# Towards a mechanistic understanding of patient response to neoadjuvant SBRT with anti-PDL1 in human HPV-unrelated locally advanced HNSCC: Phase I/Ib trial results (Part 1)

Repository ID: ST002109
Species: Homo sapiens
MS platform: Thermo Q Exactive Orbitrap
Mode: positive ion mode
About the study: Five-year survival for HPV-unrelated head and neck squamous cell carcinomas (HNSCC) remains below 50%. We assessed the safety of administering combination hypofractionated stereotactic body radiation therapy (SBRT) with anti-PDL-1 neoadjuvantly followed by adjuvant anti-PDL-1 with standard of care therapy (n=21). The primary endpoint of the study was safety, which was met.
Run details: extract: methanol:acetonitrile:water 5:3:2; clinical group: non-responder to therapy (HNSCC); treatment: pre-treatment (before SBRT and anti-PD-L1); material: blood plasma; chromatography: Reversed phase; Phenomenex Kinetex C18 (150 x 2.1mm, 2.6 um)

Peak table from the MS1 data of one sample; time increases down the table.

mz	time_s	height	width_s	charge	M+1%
140.037	161	8.0e3	7	-	-
83.486	161	2.1e4	7	-	-
89.507	161	1.8e4	3	-	-
85.068	161	1.6e4	2	-	-
169.145	161	1.3e4	15	-	-
135.055	161	1.0e4	4	-	-
669.174	161	9.7e3	7	-	-
150.077	161	9.4e3	5	-	-
268.263	162	9.6e3	4	-	-
168.113	162	8.3e3	3	-	-
96.922	163	1.8e4	13	-	-
121.975	163	1.8e4	13	-	-
394.352	163	1.8e4	4	-	-
556.173	163	1.7e4	3	-	-
241.074	163	1.1e4	4	-	-
180.065	163	1.0e4	4	-	-
176.101	163	1.0e4	3	-	-
281.165	163	9.7e3	4	-	-
158.964	163	7.2e3	2	-	-
83.040	163	2.9e4	6	-	-
630.192	163	1.0e4	3	-	-
222.098	163	7.8e3	5	-	-
570.457	164	1.2e4	2	-	-
282.279	164	1.1e4	7	-	-
554.175	164	4.2e4	4	1	54
281.247	164	2.1e4	5	-	-
482.405	164	1.9e4	4	-	-
526.431	164	1.7e4	4	-	-
127.074	164	9.6e3	5	-	-
782.058	164	9.4e3	2	-	-
438.378	165	1.9e4	4	-	-
297.242	165	1.3e4	13	-	-
245.114	165	8.5e3	9	-	-
101.048	165	1.5e4	4	-	-
227.104	165	1.2e4	4	-	-
215.104	165	1.2e4	10	-	-
350.326	165	1.1e4	4	-	-
155.056	165	9.4e3	3	-	-
811.667	166	1.0e4	10	-	-
267.268	166	7.5e3	4	-	-
838.508	166	1.4e4	6	-	-
99.019	166	1.1e4	5	-	-
203.092	166	1.1e4	6	-	-
71.025	166	9.1e3	5	-	-
391.284	166	8.4e3	7	-	-
173.078	167	1.6e4	26	-	-
797.585	167	1.3e4	13	-	-
160.097	167	7.9e3	3	-	-
269.226	168	3.4e4	2	-	-
135.075	168	8.4e3	10	-	-
113.060	168	4.8e4	2	-	-
128.046	168	2.1e4	34	-	-
97.053	168	1.5e4	11	-	-
100.027	168	1.4e4	7	-	-
86.037	168	1.4e4	11	-	-
115.076	168	1.4e4	4	-	-
153.066	168	1.4e4	36	-	-
125.035	168	1.3e4	4	-	-
135.003	168	1.2e4	7	-	-
129.102	168	1.1e4	4	-	-
114.043	168	1.1e4	16	-	-
143.045	168	1.1e4	7	-	-
137.065	168	9.7e3	6	-	-
114.079	168	9.4e3	3	-	-
70.041	168	8.7e3	11	-	-
240.232	168	1.5e4	24	-	-
136.076	168	1.4e4	7	-	-
795.570	168	1.2e4	7	-	-
167.081	168	1.1e4	6	-	-
798.538	168	1.0e4	2	-	-
154.093	168	8.7e3	8	-	-
785.587	169	5.2e4	7	-	-
675.542	169	1.4e4	6	-	-
127.062	170	1.2e4	4	-	-
130.098	170	1.1e4	16	-	-
222.098	170	1.0e4	5	-	-
227.154	170	9.0e3	10	-	-
147.077	170	1.4e4	30	-	-
228.232	170	1.3e4	17	-	-
184.957	170	1.2e4	37	-	-
669.174	170	9.5e3	2	-	-
178.097	171	1.9e4	5	-	-
125.059	171	1.5e4	5	-	-
234.098	171	1.4e4	12	-	-
297.242	171	1.3e4	4	-	-
201.101	171	1.3e4	3	-	-
121.051	171	1.2e4	10	-	-
127.074	171	1.2e4	3	-	-
132.066	171	1.1e4	11	-	-
253.216	171	9.3e3	2	-	-
135.055	171	9.0e3	3	-	-
100.113	171	9.5e3	2	-	-
160.087	172	1.1e4	5	-	-
241.074	172	1.1e4	4	-	-
107.048	172	1.1e4	3	-	-
80.949	172	9.4e4	41	-	-
127.106	172	1.5e4	12	-	-
629.194	172	1.3e4	4	-	-
131.533	172	1.1e4	2	-	-
112.896	173	2.3e4	4	-	-
173.078	173	1.7e4	13	-	-
838.508	173	1.2e4	4	-	-
164.093	173	1.2e4	5	-	-
168.113	173	1.1e4	9	-	-
118.065	173	1.6e4	24	-	-
281.051	173	1.6e4	7	-	-
150.086	173	1.5e4	8	-	-
121.975	173	1.4e4	7	-	-
180.065	173	1.3e4	4	-	-
89.507	173	1.2e4	4	-	-
215.104	173	1.2e4	4	-	-
256.263	174	3.5e4	3	-	-
215.128	174	1.4e4	42	-	-
70.041	174	1.2e4	3	-	-
83.082	174	2.9e4	4	-	-
82.639	174	2.8e4	6	-	-
83.486	174	2.7e4	7	-	-
496.420	174	1.6e4	4	-	-
139.123	174	1.4e4	6	-	-
136.112	174	1.3e4	4	-	-
213.142	174	1.1e4	6	-	-
203.092	174	1.3e4	4	-	-
100.027	174	1.1e4	4	-	-
725.556	175	1.8e4	19	-	-
763.593	175	1.2e4	2	-	-
282.279	175	5.7e4	2	-	-
544.338	175	1.8e4	8	-	-
254.248	175	1.7e4	22	-	-
281.165	175	1.5e4	5	-	-
115.076	175	1.3e4	6	-	-
524.371	175	1.4e4	5	-	-
281.247	175	1.4e4	12	-	-
269.211	175	1.4e4	3	-	-
429.088	175	1.2e4	9	-	-
129.102	175	1.1e4	7	-	-
207.033	175	8.5e3	3	-	-
166.086	176	1.2e4	4	-	-
140.036	176	1.0e4	7	-	-
113.060	176	5.6e4	3	-	-
97.053	176	2.8e4	2	-	-
149.071	176	2.1e4	11	-	-
86.037	176	1.7e4	2	-	-
158.081	176	1.5e4	41	-	-
141.015	176	1.4e4	3	-	-
99.069	176	1.3e4	4	-	-
145.097	176	1.3e4	15	-	-
115.070	176	1.3e4	5	-	-
236.114	176	1.1e4	2	-	-
796.523	177	1.8e4	7	-	-
146.117	177	4.8e4	8	-	-
520.339	177	4.2e4	9	-	-
369.351	177	3.7e4	1	-	-
84.068	177	2.3e4	3	-	-
150.128	177	2.0e4	12	-	-
105.111	177	1.9e4	6	-	-
96.922	177	1.5e4	12	-	-
838.509	177	1.5e4	3	-	-
181.145	177	1.5e4	6	-	-
164.118	177	1.5e4	4	-	-
268.263	177	1.4e4	6	-	-
465.128	177	1.1e4	3	-	-
245.114	177	1.7e4	4	-	-
148.074	177	1.6e4	13	-	-
160.087	177	1.4e4	2	-	-
231.135	177	1.3e4	5	-	-
160.080	177	1.2e4	9	-	-
168.065	178	1.8e4	8	-	-
150.077	178	1.2e4	7	-	-
135.075	178	1.2e4	2	-	-
180.065	178	1.1e4	2	-	-
156.113	178	1.0e4	4	-	-
127.062	178	1.7e4	7	-	-
297.242	179	1.3e4	3	-	-
669.174	179	1.1e4	8	-	-
226.180	179	5.2e4	4	-	-
408.308	179	2.1e4	5	-	-
111.021	179	1.5e4	5	-	-
102.068	179	1.1e4	3	-	-
209.153	180	3.3e4	3	-	-
247.096	180	1.7e4	4	-	-
173.132	180	1.5e4	2	-	-
191.143	180	1.3e4	2	-	-
83.041	180	2.5e4	3	-	-
147.078	180	2.2e4	14	-	-
130.098	180	1.7e4	10	-	-
215.128	180	1.6e4	7	-	-
85.068	180	2.5e4	16	-	-
114.079	180	1.6e4	3	-	-
160.097	180	9.3e3	2	-	-
536.165	181	6.3e4	5	1	44
108.081	181	2.7e4	7	-	-
431.384	181	1.5e4	4	-	-
795.570	181	1.3e4	5	-	-
281.165	181	1.1e4	2	-	-
796.581	181	2.7e4	4	-	-
123.043	181	2.3e4	7	-	-
86.037	181	1.7e4	6	-	-
299.079	181	1.6e4	19	-	-
557.094	181	1.6e4	3	-	-
94.041	181	1.3e4	14	-	-
98.035	181	1.1e4	2	-	-
83.486	182	3.1e4	6	-	-
155.056	182	1.2e4	6	-	-
243.099	182	1.2e4	6	-	-
142.089	182	1.9e4	23	-	-
108.064	182	1.6e4	18	-	-
127.074	182	1.3e4	8	-	-
91.051	182	1.3e4	5	-	-
164.069	182	1.3e4	12	-	-
99.044	183	1.8e4	7	-	-
148.050	183	1.4e4	3	-	-
90.092	183	1.3e4	6	-	-
189.101	183	1.3e4	9	-	-
83.040	183	4.4e4	5	-	-
97.053	183	3.0e4	6	-	-
85.053	183	1.9e4	21	-	-
757.554	183	1.5e4	3	-	-
110.080	183	1.5e4	5	-	-
178.080	183	1.5e4	11	-	-
106.053	183	1.5e4	4	-	-
145.097	183	1.2e4	4	-	-
228.196	183	6.3e4	2	-	-
244.190	183	3.8e4	4	-	-
154.093	183	1.3e4	10	-	-
259.130	183	1.3e4	6	-	-
104.107	184	3.0e5	3	-	-
151.087	184	1.5e4	3	-	-
114.030	184	1.3e4	3	-	-
121.064	184	2.9e5	20	-	-
160.080	184	1.7e4	10	-	-
100.053	184	1.6e4	8	-	-
113.060	185	5.1e4	8	-	-
245.114	185	1.9e4	5	-	-
201.096	185	1.6e4	3	-	-
269.211	185	1.4e4	7	-	-
176.082	185	1.2e4	3	-	-
142.110	185	1.8e4	12	-	-
156.113	185	1.8e4	4	-	-
94.041	185	1.6e4	2	-	-
244.119	185	1.1e4	3	-	-
334.310	186	4.0e4	3	-	-
154.134	186	3.1e4	11	-	-
770.565	186	3.0e4	14	-	-
159.113	186	2.6e4	14	-	-
223.988	186	2.2e4	37	-	-
544.337	186	2.1e4	9	-	-
147.079	186	2.0e4	8	-	-
725.555	186	2.0e4	2	-	-
828.550	186	1.9e4	2	-	-
122.035	186	1.8e4	5	-	-
139.123	186	1.6e4	6	-	-
247.096	186	1.6e4	2	-	-
168.065	186	1.5e4	3	-	-
75.032	186	1.4e4	3	-	-
157.097	186	1.4e4	7	-	-
228.232	186	1.2e4	5	-	-
111.044	186	1.2e4	2	-	-
86.037	186	2.3e4	9	-	-
184.957	186	2.2e4	10	-	-
374.098	186	1.8e4	18	-	-
87.056	187	2.1e5	21	-	-
805.554	187	3.5e4	4	-	-
794.565	187	2.4e4	6	-	-
254.248	187	1.6e4	3	-	-
132.066	187	1.3e4	9	-	-
127.123	187	1.3e4	4	-	-
628.194	187	3.5e4	5	-	-
96.922	187	2.1e4	3	-	-
150.128	187	2.0e4	3	-	-
103.087	187	2.5e4	12	-	-
85.062	187	1.8e4	3	-	-
83.081	188	4.7e4	4	-	-
629.194	188	3.6e4	4	1	61
76.059	188	1.8e4	30	-	-
227.154	188	1.8e4	6	-	-
555.176	188	1.5e4	5	-	-
123.043	188	2.2e4	6	-	-
153.066	188	1.8e4	20	-	-
178.081	188	1.8e4	2	-	-
356.070	188	1.3e4	6	-	-
213.088	188	1.2e4	3	-	-
83.486	188	3.8e4	2	-	-
366.373	188	2.5e4	5	-	-
245.114	188	1.4e4	1	-	-
165.983	189	1.6e4	3	-	-
178.991	189	1.4e4	3	-	-
282.279	189	1.1e4	3	-	-
85.029	189	2.6e4	13	-	-
99.043	189	1.2e4	2	-	-
129.102	190	1.9e4	8	-	-
166.134	190	1.8e4	6	-	-
147.079	191	2.3e4	4	-	-
150.128	191	1.6e4	5	-	-
194.112	191	1.5e4	2	-	-
465.127	191	1.5e4	5	-	-
181.084	191	1.4e4	5	-	-
85.048	191	1.9e4	24	-	-
115.076	191	1.8e4	10	-	-
259.130	191	1.6e4	5	-	-
148.051	191	1.6e4	2	-	-
146.117	192	4.2e4	5	-	-
186.131	192	2.0e4	13	-	-
205.096	192	1.5e4	7	-	-
244.119	192	1.4e4	3	-	-
704.577	192	2.4e4	3	-	-
170.096	192	1.7e4	4	-	-
796.581	192	1.5e4	2	-	-
213.983	192	1.5e4	4	-	-
147.078	193	3.3e4	3	-	-
430.380	193	1.4e5	5	1	33
429.372	193	5.0e4	4	-	-
776.231	193	2.7e4	3	-	-
775.602	193	2.7e4	3	-	-
720.552	193	2.5e4	5	-	-
254.247	193	2.4e4	2	-	-
180.124	193	2.3e4	5	-	-
773.586	193	1.9e4	4	-	-
281.165	193	1.6e4	6	-	-
298.082	194	2.7e4	24	-	-
121.975	194	1.6e4	6	-	-
217.104	194	3.0e4	5	-	-
223.988	194	2.1e4	2	-	-
158.154	194	2.0e4	6	-	-
156.113	194	1.7e4	4	-	-
99.044	194	1.6e4	4	-	-
82.946	195	4.7e4	23	-	-
103.956	195	2.2e4	21	-	-
224.012	195	1.8e4	10	-	-
160.080	195	1.5e4	3	-	-
116.107	195	3.2e4	19	-	-
256.263	195	2.3e4	8	-	-
236.114	195	1.9e4	4	-	-
142.050	195	1.9e4	10	-	-
127.087	195	1.8e5	17	-	-
238.130	195	1.6e5	81	1	11
297.082	195	1.5e5	38	-	-
137.046	195	1.4e5	46	-	-
268.104	195	9.3e4	41	-	-
463.130	195	7.3e4	32	-	-
520.139	195	4.9e4	35	-	-
147.079	195	4.5e4	2	-	-
219.107	195	3.7e4	4	-	-
537.148	195	3.7e4	32	-	-
198.107	195	3.0e4	11	-	-
169.977	195	2.8e4	5	-	-
184.957	195	2.2e4	14	-	-
178.080	195	2.1e4	7	-	-
248.059	195	1.9e4	4	-	-
247.096	195	1.8e4	8	-	-
244.119	195	1.5e4	1	-	-
195.088	196	1.6e5	37	-	-
180.100	196	1.1e5	6	-	-
198.087	196	1.1e5	17	-	-
211.082	196	1.0e5	11	-	-
153.077	196	1.0e5	2	-	-
113.060	196	7.9e4	5	-	-
207.124	196	6.9e4	23	-	-
144.065	196	5.5e4	37	-	-
97.053	196	4.2e4	9	-	-
209.103	196	4.1e4	31	-	-
129.055	196	4.0e4	26	-	-
171.076	196	3.9e4	33	-	-
164.069	196	3.4e4	5	-	-
208.083	196	3.2e4	17	-	-
215.128	196	3.0e4	4	-	-
134.045	196	2.8e4	3	-	-
127.062	196	2.7e4	8	-	-
86.037	196	2.5e4	5	-	-
124.059	196	2.5e4	16	-	-
271.226	196	2.4e4	19	-	-
156.065	196	2.3e4	13	-	-
115.039	196	2.3e4	13	-	-
374.098	196	2.1e4	5	-	-
167.081	196	1.9e4	2	-	-
669.174	196	1.8e4	3	-	-
281.051	196	1.8e4	9	-	-
145.097	196	1.7e4	4	-	-
84.068	196	2.5e4	5	-	-
96.922	196	2.1e4	6	-	-
83.041	197	3.4e4	2	-	-
299.079	197	2.2e4	5	-	-
83.486	197	5.6e4	5	-	-
269.211	197	2.4e4	8	-	-
178.085	197	1.3e5	35	-	-
97.053	197	4.8e4	2	-	-
279.159	197	4.6e4	18	-	-
149.071	197	3.4e4	28	-	-
86.037	197	3.2e4	4	-	-
148.050	197	3.1e4	30	-	-
175.061	197	3.1e4	18	-	-
259.130	197	2.9e4	8	-	-
198.077	197	2.7e4	4	-	-
121.040	197	2.4e4	4	-	-
205.096	197	2.1e4	3	-	-
85.053	197	2.0e4	3	-	-
75.032	197	1.6e4	9	-	-
197.103	198	3.2e5	35	-	-
150.066	198	2.5e5	34	1	7
110.060	198	6.2e4	30	-	-
667.175	198	4.7e4	35	-	-
